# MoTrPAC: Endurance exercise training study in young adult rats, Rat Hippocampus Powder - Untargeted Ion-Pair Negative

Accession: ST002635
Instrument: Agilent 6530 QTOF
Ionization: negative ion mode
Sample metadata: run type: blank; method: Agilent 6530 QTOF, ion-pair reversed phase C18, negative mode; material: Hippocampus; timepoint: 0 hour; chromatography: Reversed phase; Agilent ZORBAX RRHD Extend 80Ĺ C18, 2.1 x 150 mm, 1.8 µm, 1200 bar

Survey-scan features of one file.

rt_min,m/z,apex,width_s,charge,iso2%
6.24,505.000,7.1e3,13,1,-
6.24,440.969,2.1e3,12,-,-
6.26,498.984,4.9e3,14,1,-
6.26,587.003,4.8e3,16,-,-
6.28,422.998,6.6e3,21,-,-
6.28,622.975,2.7e3,14,-,-
6.28,546.989,2.3e3,12,-,-
6.34,426.985,2.3e3,9,-,-
6.36,489.040,4.4e3,8,-,-
6.36,513.092,4.1e3,3,-,-
6.36,471.044,2.5e3,5,-,-
6.36,431.089,2.4e3,5,-,-
6.36,407.035,2.3e3,8,-,-
6.36,546.111,2.3e3,4,-,-
6.36,453.067,2.3e3,9,-,-
6.36,637.082,2.2e3,7,-,-
6.36,535.989,2.1e3,10,-,-
6.36,555.079,2.1e3,5,-,-
6.36,117.929,2.1e3,19,-,-
6.38,207.058,7.9e3,6,-,-
6.38,92.035,6.0e3,8,-,-
6.38,571.041,3.7e3,9,-,-
6.38,398.068,3.6e3,5,-,-
6.38,480.071,3.4e3,5,-,-
6.38,522.060,3.1e3,5,-,-
6.38,604.063,2.8e3,6,-,-
6.38,437.106,2.6e3,5,-,-
6.38,365.048,2.5e3,6,-,-
6.38,453.986,2.5e3,12,-,-
6.38,486.088,2.1e3,7,-,-
6.39,414.030,3.2e3,10,-,-
6.39,447.052,2.6e3,7,-,-
6.39,565.025,2.3e3,8,-,-
6.41,420.047,2.1e3,11,-,-
6.42,456.018,4.7e3,14,-,-
6.42,538.022,4.4e3,16,-,-
6.44,620.024,2.6e3,13,-,-
6.47,532.004,2.4e3,15,-,-
6.47,614.008,2.3e3,14,-,-
6.51,516.959,2.8e3,9,-,-
6.56,451.029,2.2e3,6,-,-
6.57,549.003,2.6e3,5,-,-
6.59,445.068,3.7e3,9,1,-
6.59,363.066,2.2e3,7,-,-
6.61,651.063,2.2e3,6,-,-
6.61,569.060,2.1e3,8,-,-
6.62,527.072,2.7e3,8,-,-
6.69,381.010,4.0e3,51,-,-
6.69,234.976,2.9e3,17,-,-
6.69,440.969,2.2e3,77,-,-
6.71,422.998,9.3e3,83,-,-
6.71,598.959,4.3e3,52,1,46
6.71,516.955,4.1e3,49,1,-
6.71,628.992,3.7e3,82,-,-
6.71,141.017,3.3e3,20,-,-
6.74,580.987,4.5e3,82,-,-
6.74,340.995,3.3e3,34,-,-
6.74,132.924,3.1e3,88,-,-
6.76,622.974,3.8e3,78,1,-
6.77,498.984,5.5e3,69,-,-
6.77,522.972,3.7e3,66,-,-
6.77,540.971,3.6e3,41,-,-
6.77,518.951,2.2e3,52,-,-
6.79,505.001,1.1e4,81,-,-
6.79,463.013,6.1e3,83,1,-
6.79,664.963,2.4e3,61,-,-
6.79,482.983,2.2e3,31,-,-
6.79,588.978,2.2e3,30,-,-
6.81,704.975,2.4e3,67,-,-
6.82,546.990,3.3e3,82,-,-
6.87,299.006,2.4e3,81,-,-
6.97,217.003,3.3e3,74,-,-
7.06,511.018,3.9e3,70,-,-
7.09,680.962,2.8e3,75,1,-
7.11,482.983,2.3e3,47,-,-
7.12,587.004,7.2e3,81,-,-
7.14,710.995,2.8e3,74,-,-
7.14,593.020,2.7e3,72,1,-
7.16,604.975,3.5e3,75,-,-
7.21,662.989,2.5e3,83,1,-
7.21,474.968,2.1e3,48,-,-
7.26,480.984,4.2e3,83,-,-
7.27,669.005,3.7e3,54,1,-
7.37,556.969,2.3e3,67,-,-
7.41,545.014,2.2e3,34,-,-
7.47,955.972,4.6e3,5,-,-
7.49,980.017,6.0e4,5,1,6
7.49,982.992,1.6e4,8,1,5
7.49,1051.947,1.0e4,5,1,12
7.49,1037.931,7.2e3,6,1,-
7.49,1062.018,2.4e3,6,-,-
7.49,562.984,2.4e3,84,1,-
7.56,130.945,9.5e3,98,-,-
7.61,141.017,2.6e3,19,-,-
7.64,460.191,2.5e3,17,-,-
7.66,387.026,3.7e3,59,1,-
7.66,536.176,2.9e3,20,-,-
7.67,296.185,2.2e3,19,-,-
7.69,214.181,3.2e3,17,-,-
7.71,469.029,3.9e3,75,-,-
7.71,454.173,3.6e3,19,-,-
7.71,578.164,2.4e3,18,-,-
7.76,146.966,1.1e4,29,-,-
8.55,130.944,2.8e3,37,-,-
8.55,361.075,2.6e3,8,-,-
9.75,61.989,8.5e3,27,-,-
9.75,137.038,2.7e3,6,-,-
9.80,59.015,2.7e3,11,-,-
10.53,691.275,2.9e4,5,1,12
10.53,713.257,1.7e4,5,1,10
10.53,408.130,1.7e4,8,1,-
10.53,345.134,1.5e4,6,1,-
10.53,430.112,1.1e4,7,1,-
10.53,427.137,1.1e4,8,1,-
10.53,795.260,1.1e4,6,1,21
10.53,1081.380,7.8e3,5,-,-
10.53,445.059,7.0e3,7,-,-
10.53,877.263,4.5e3,6,1,19
10.53,968.189,3.8e3,6,1,-
10.53,1083.391,2.3e3,6,-,-
10.55,146.966,1.4e4,17,-,-
10.55,798.236,8.6e3,6,1,20
10.55,509.140,5.9e3,9,1,19
10.55,883.213,5.7e3,5,1,19
10.55,600.067,4.7e3,7,1,-
10.55,685.044,4.1e3,8,1,-
10.55,591.144,3.8e3,7,1,-
10.55,1053.168,3.8e3,6,1,16
10.55,770.021,3.8e3,8,1,-
10.55,512.115,3.7e3,9,-,-
10.55,1166.359,3.5e3,5,1,27
10.55,854.999,3.0e3,7,1,-
10.55,880.239,2.8e3,8,1,26
10.57,515.089,5.3e3,7,1,-
10.57,594.118,2.4e3,7,-,-
10.57,673.147,2.1e3,8,1,-
10.60,939.977,2.1e3,9,1,-
10.62,741.810,2.9e3,14,-,-
10.62,656.831,2.7e3,12,-,-
10.63,911.765,2.8e3,9,-,-
10.65,826.787,3.1e3,15,-,-
10.67,571.853,2.8e3,13,-,-
10.68,996.742,2.2e3,12,-,-
11.20,194.989,5.0e3,6,-,-
11.20,100.934,2.3e3,15,-,-
11.21,178.977,3.1e3,8,-,-
11.23,112.986,3.5e3,12,-,-
11.23,84.991,2.3e3,9,-,-
11.25,130.944,1.1e4,21,-,-
11.25,132.924,4.0e3,14,-,-
11.26,115.921,3.2e3,17,-,-
11.30,124.984,1.4e4,14,-,-
11.31,326.194,1.9e4,18,1,-
11.38,1081.718,4.7e3,9,-,-
11.38,996.743,4.1e3,8,-,-
11.38,741.808,3.8e3,8,-,-
11.38,826.787,3.8e3,9,-,-
11.38,911.763,3.5e3,7,-,-
11.38,656.831,3.4e3,9,-,-
11.38,1166.696,3.2e3,11,-,-
11.40,571.854,2.6e3,16,-,-
11.51,59.015,2.8e3,10,-,-
11.51,366.265,2.7e3,9,1,-
11.55,372.214,3.5e3,9,-,-
11.60,226.995,2.1e3,8,-,-
11.65,212.979,5.0e3,8,-,-
11.65,168.989,2.9e3,5,-,-
11.65,477.184,2.2e3,9,1,-
11.66,316.921,2.2e3,11,-,-
11.78,955.972,3.1e3,6,-,-
11.78,1040.036,2.2e3,5,-,-
11.80,982.991,8.7e4,4,1,4
11.80,980.016,5.3e4,4,1,6
11.91,399.323,6.8e3,9,1,-
11.91,339.302,4.1e3,8,1,-
11.91,244.987,2.2e3,11,-,-
11.93,402.298,7.7e3,9,1,-
12.00,943.999,2.8e3,7,2,-
12.10,432.272,2.7e3,10,-,-
12.16,401.899,2.4e3,58,-,-
12.25,547.991,2.3e3,14,-,-
12.26,589.977,2.1e3,17,-,-
12.30,545.016,2.4e3,13,1,-
12.31,463.013,3.9e3,13,1,-
12.41,225.927,2.8e3,21,-,-
12.46,414.261,3.5e3,5,1,-
12.99,558.327,2.9e3,6,1,-
13.08,401.339,2.1e3,6,-,-
13.14,378.154,4.3e3,5,-,-
13.16,356.172,5.0e3,6,1,-
13.16,293.176,4.6e3,5,-,-
13.16,375.179,2.9e3,8,-,-
13.16,693.035,2.2e3,7,1,94
13.23,569.023,2.2e3,10,-,-
13.24,641.036,2.2e3,29,-,-
13.26,767.044,2.2e3,12,-,-
13.26,653.039,2.2e3,38,-,-
13.29,633.036,2.7e3,25,1,-
13.29,685.038,2.3e3,37,-,-
13.29,647.045,2.2e3,7,-,-
13.29,779.044,2.1e3,7,-,-
13.31,705.043,2.4e3,25,-,-
13.31,599.017,2.2e3,32,-,-
13.31,757.035,2.1e3,12,-,-
13.34,651.039,2.4e3,6,-,-
13.36,691.037,2.6e3,39,-,-
13.39,677.036,2.9e3,32,-,-
13.39,629.035,2.2e3,32,-,-
13.41,601.031,2.5e3,26,-,-
13.41,693.043,2.2e3,27,-,-
13.43,751.052,2.3e3,6,-,-
13.43,781.050,2.1e3,29,-,-
13.44,747.039,3.0e3,37,-,-
13.44,721.040,2.8e3,34,-,-
13.44,697.038,2.5e3,43,-,-
13.44,867.057,2.4e3,42,-,-
13.44,655.034,2.3e3,8,-,-
13.44,657.034,2.3e3,27,-,-
13.44,587.018,2.1e3,26,1,-
13.46,558.328,6.8e3,7,1,-
13.46,555.353,4.2e3,5,1,-
13.46,817.043,2.6e3,20,-,-
13.46,633.033,2.4e3,13,-,-
13.46,619.025,2.2e3,36,1,-
13.46,871.050,2.1e3,15,-,-
13.46,699.030,2.1e3,16,-,-
13.48,731.031,2.9e3,10,-,-
13.48,701.037,2.8e3,49,-,-
13.48,723.039,2.5e3,57,-,-
13.48,829.056,2.5e3,21,-,-
13.48,711.039,2.2e3,23,-,-
13.48,673.035,2.1e3,12,-,-
13.49,651.030,2.6e3,27,1,-
13.49,755.042,2.6e3,44,-,-
13.49,769.044,2.4e3,52,-,-
13.49,815.046,2.4e3,19,-,-
13.49,665.038,2.4e3,41,1,-
13.49,719.043,2.4e3,18,-,-
13.49,659.036,2.3e3,45,-,-
13.49,551.030,2.3e3,49,-,-
13.49,643.030,2.2e3,28,-,-
13.51,669.027,3.0e3,24,-,-
13.51,703.040,2.8e3,38,-,-
13.51,809.048,2.5e3,29,-,-
13.51,775.050,2.5e3,16,-,-
13.51,725.039,2.5e3,51,-,-
13.51,861.062,2.4e3,13,-,-
13.51,717.040,2.3e3,40,-,-
13.53,743.040,3.0e3,39,1,-
13.53,771.043,2.7e3,48,-,-
13.53,833.050,2.6e3,45,-,-
13.53,761.042,2.6e3,51,-,-
13.53,795.043,2.3e3,30,-,-
13.53,953.049,2.3e3,45,-,-
13.53,681.025,2.2e3,59,-,-
13.53,737.041,2.2e3,51,-,-
13.54,709.039,2.8e3,45,-,-
13.54,757.043,2.5e3,52,-,-
13.54,731.041,2.5e3,29,-,-
13.54,837.051,2.4e3,45,-,-
13.54,637.029,2.4e3,28,-,-
13.54,799.042,2.2e3,17,-,-
13.54,885.058,2.1e3,52,-,-
13.56,675.035,2.9e3,39,-,-
13.56,733.039,2.8e3,38,-,-
13.56,751.039,2.7e3,45,-,-
13.56,807.048,2.7e3,39,-,-
13.56,821.047,2.6e3,35,1,-
13.56,825.048,2.5e3,42,-,-
13.56,835.050,2.4e3,46,-,-
13.56,813.050,2.3e3,24,-,-
13.56,831.055,2.3e3,30,-,-
13.56,699.040,2.2e3,31,-,-
13.56,781.038,2.2e3,13,-,-
13.56,689.041,2.2e3,47,-,-
13.58,789.047,2.7e3,48,-,-
13.58,773.045,2.7e3,37,-,-
13.58,713.032,2.7e3,43,1,-
13.58,811.052,2.6e3,36,-,-
13.58,695.036,2.4e3,36,1,-
13.58,763.043,2.3e3,22,-,-
13.58,849.061,2.2e3,25,-,-
13.58,869.060,2.2e3,36,-,-
13.59,775.041,2.8e3,36,1,89
13.59,795.035,2.7e3,7,1,-
13.59,693.034,2.6e3,25,-,-
13.59,679.036,2.6e3,40,-,-
13.59,661.033,2.5e3,36,-,-
13.59,819.055,2.4e3,9,-,-
13.59,829.044,2.4e3,25,-,-
13.59,735.043,2.3e3,47,-,-
13.59,763.035,2.2e3,11,-,-
13.59,839.040,2.2e3,13,-,-
13.59,752.052,2.1e3,19,-,-
13.59,861.049,2.1e3,9,-,-
13.61,779.047,3.0e3,35,-,-
13.61,729.040,2.9e3,41,-,-
13.61,787.047,2.9e3,39,-,-
13.61,765.041,2.8e3,37,1,84
13.61,805.047,2.8e3,44,-,-
13.61,741.041,2.6e3,51,-,-
13.61,683.037,2.6e3,31,1,-
13.61,753.044,2.5e3,50,1,-
13.61,663.034,2.4e3,38,-,-
13.61,705.033,2.4e3,26,1,98
13.61,687.027,2.3e3,29,-,-
13.61,665.029,2.2e3,6,-,-
13.63,803.047,2.5e3,40,-,-
13.63,785.048,2.4e3,35,-,-
13.63,719.037,2.3e3,17,1,-
13.64,760.052,2.1e3,4,-,-
13.66,362.159,4.9e3,8,-,-
13.66,801.047,2.6e3,44,-,-
13.66,823.050,2.5e3,40,-,-
13.66,817.054,2.3e3,32,-,-
13.66,821.058,2.2e3,10,-,-
13.68,277.181,4.1e3,8,-,-
13.68,727.036,3.4e3,44,-,-
13.68,841.047,2.8e3,42,1,79
13.68,359.184,2.8e3,6,-,-
13.68,633.034,2.2e3,8,-,-
13.68,746.039,2.1e3,26,-,-
13.69,868.063,2.7e3,65,-,-
13.69,827.046,2.6e3,24,-,-
13.69,721.037,2.6e3,14,-,-
13.69,797.045,2.6e3,35,1,-
13.69,711.033,2.6e3,27,-,-
13.69,859.047,2.2e3,26,-,-
13.71,401.899,3.7e3,57,-,-
13.71,791.044,2.6e3,48,1,97
13.71,815.057,2.2e3,12,-,-
13.73,537.343,6.8e3,8,1,-
13.73,759.040,3.0e3,47,1,-
13.73,701.025,2.3e3,7,-,-
13.73,231.944,2.3e3,40,-,-
13.74,757.525,3.6e3,5,1,-
13.74,731.031,2.3e3,20,-,-
13.74,826.048,2.2e3,41,-,-
13.76,542.334,2.8e5,6,1,7
13.76,539.359,2.5e5,6,1,8
13.76,61.989,1.2e5,18,-,-
13.76,515.314,5.6e3,6,1,-
13.76,621.361,5.4e3,6,1,-
13.76,838.543,4.4e3,9,1,-
13.76,316.921,2.7e3,81,-,-
13.76,783.051,2.7e3,18,-,-
13.78,146.966,1.2e4,48,-,-
13.78,1019.703,1.1e4,5,1,29
13.78,141.017,4.1e3,8,-,-
13.78,525.343,3.0e3,7,-,-
13.78,796.498,2.1e3,8,-,-
13.78,795.036,2.1e3,18,-,-
13.83,719.027,2.4e3,14,-,-
13.86,496.309,2.1e3,20,-,-
13.89,59.014,8.2e3,26,-,-
13.91,367.213,4.8e3,7,-,-
13.93,834.052,2.2e3,41,-,-
13.94,486.876,2.9e3,61,-,-
13.96,411.249,3.8e3,7,-,-
14.03,953.042,2.7e3,36,-,-
14.03,391.289,2.6e3,22,-,-
14.09,996.740,6.1e3,65,-,-
14.11,826.786,5.5e3,62,-,-
14.11,571.853,4.2e3,54,-,-
14.11,472.257,2.2e3,29,-,-
14.13,389.309,3.0e3,16,1,-
14.14,1081.717,5.9e3,47,-,-
14.14,467.287,3.1e3,19,-,-
14.14,1169.051,2.1e3,12,-,-
14.19,326.193,1.5e4,57,1,-
14.19,911.763,5.8e3,53,-,-
14.19,656.831,4.6e3,54,-,-
14.19,1123.021,2.9e3,12,-,-
14.19,1161.059,2.3e3,14,-,-
14.19,1159.054,2.1e3,21,-,-
14.21,1133.053,2.1e3,20,-,-
14.26,826.763,5.5e3,19,-,-
14.26,1122.983,3.0e3,7,-,-
14.26,391.277,2.6e3,11,-,-
14.26,1137.010,2.4e3,14,-,-
14.26,1145.011,2.3e3,18,-,-
14.27,996.711,5.8e3,10,-,-
14.27,741.784,5.7e3,14,-,-
14.27,1037.993,3.2e3,8,1,-
14.27,1169.006,2.2e3,15,-,-
14.27,1195.010,2.1e3,8,-,-
14.27,1173.014,2.1e3,5,1,100
14.29,470.246,1.8e4,14,1,-
14.29,982.962,1.3e4,10,-,-
14.29,656.808,4.8e3,14,-,-
14.29,486.861,3.5e3,11,-,-
14.29,571.837,3.5e3,10,-,-
14.29,327.184,2.8e3,7,-,-
14.29,1117.003,2.2e3,16,-,-
14.29,1185.009,2.1e3,16,-,-
14.31,980.993,3.1e3,10,-,-
14.32,1081.685,5.5e3,10,-,-
14.32,401.885,2.9e3,16,-,-
14.32,468.273,2.3e3,10,-,-
14.32,1166.028,2.2e3,10,-,-
